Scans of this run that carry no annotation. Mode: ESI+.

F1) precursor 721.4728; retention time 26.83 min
         M/Z       I(rel)
    342.9832           32
    343.9664            5
    469.1545           60
    470.1801           18
    594.5488            2
    595.2288          100
    596.3011           21
    675.8623            2

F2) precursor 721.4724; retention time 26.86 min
         M/Z       I(rel)
    327.2849            2
    343.0251           49
    344.1588            6
    451.0679            2
    469.1286           71
    470.2344           22
    595.2220          100
    596.2582           35
    673.9501            3
    674.9083            4

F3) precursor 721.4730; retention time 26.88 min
         M/Z       I(rel)
    248.9118            2
    343.0631           41
    344.0412            4
    469.1351           56
    470.1114           17
    594.2156            2
    595.2130          100
    596.3649           26
    674.1450            2
    675.0725            3
    675.8919            2
    684.6496            4

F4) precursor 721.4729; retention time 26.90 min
         M/Z       I(rel)
    249.1449            2
    343.0699           49
    343.9777            6
    469.2000           77
    470.1236           19
    595.2525          100
    596.2302           41
    685.2814            2

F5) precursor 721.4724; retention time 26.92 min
         M/Z       I(rel)
    343.0048           31
    344.0416            9
    469.1832           69
    470.2064           14
    595.2322          100
    595.8430            7
    596.4390           21
    674.8651            4

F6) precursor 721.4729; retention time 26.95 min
         M/Z       I(rel)
    343.0498           33
    344.1179            4
    469.1670           63
    470.0967            7
    594.6356            8
    595.2772          100
    596.2720           35
    674.7036            2

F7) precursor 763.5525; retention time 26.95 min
         M/Z       I(rel)
    391.1660           14
    480.8748           11
    496.4513           13
    501.9619           10
    540.7800            9
    544.1328           13
    552.0832           13
    557.9534           12
    560.5366            8
    568.9481           12
    576.1566           13
    632.1238           30
    634.5308            9
    676.7103           12
    678.7309           34
    682.3066            7
    693.7046            8
    694.5746           13
    702.9026           24
    705.1268           12
    716.9001          100
    718.0735           32

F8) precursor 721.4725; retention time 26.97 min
         M/Z       I(rel)
    343.0099           42
    344.0598            5
    469.1125           63
    470.1096           21
    594.3211            2
    595.2033          100
    595.8267            8
    596.3854           32
    647.0773            4
    674.9008            4

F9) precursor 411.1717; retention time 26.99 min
         M/Z       I(rel)
    327.0591           14
    369.0710          100
    370.1055           14

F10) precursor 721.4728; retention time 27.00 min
         M/Z       I(rel)
    343.0500           45
    344.1440            9
    469.1310           63
    470.2513           17
    583.8025            3
    595.1780          100
    596.2907           38
    674.0308            2

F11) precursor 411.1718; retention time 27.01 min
         M/Z       I(rel)
    327.0492           16
    369.1207          100
    370.0827           17

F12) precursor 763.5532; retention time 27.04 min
         M/Z       I(rel)
    286.7819           10
    383.3493           34
    461.1470           16
    482.9557           10
    507.9870           14
    549.5306           21
    553.1736           29
    568.3105           14
    578.7381           25
    606.2822           12
    662.4531           18
    663.1513           62
    671.1385            9
    673.1831           21
    694.6503           19
    700.2743            9
    702.6669            9
    705.3730           15
    716.9192          100
    717.7083           38
    724.2008           13
    727.4971           14

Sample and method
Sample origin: Thalassiosira pseudonana
MS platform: Thermo Scientific LTQ FT Ultra
Preparation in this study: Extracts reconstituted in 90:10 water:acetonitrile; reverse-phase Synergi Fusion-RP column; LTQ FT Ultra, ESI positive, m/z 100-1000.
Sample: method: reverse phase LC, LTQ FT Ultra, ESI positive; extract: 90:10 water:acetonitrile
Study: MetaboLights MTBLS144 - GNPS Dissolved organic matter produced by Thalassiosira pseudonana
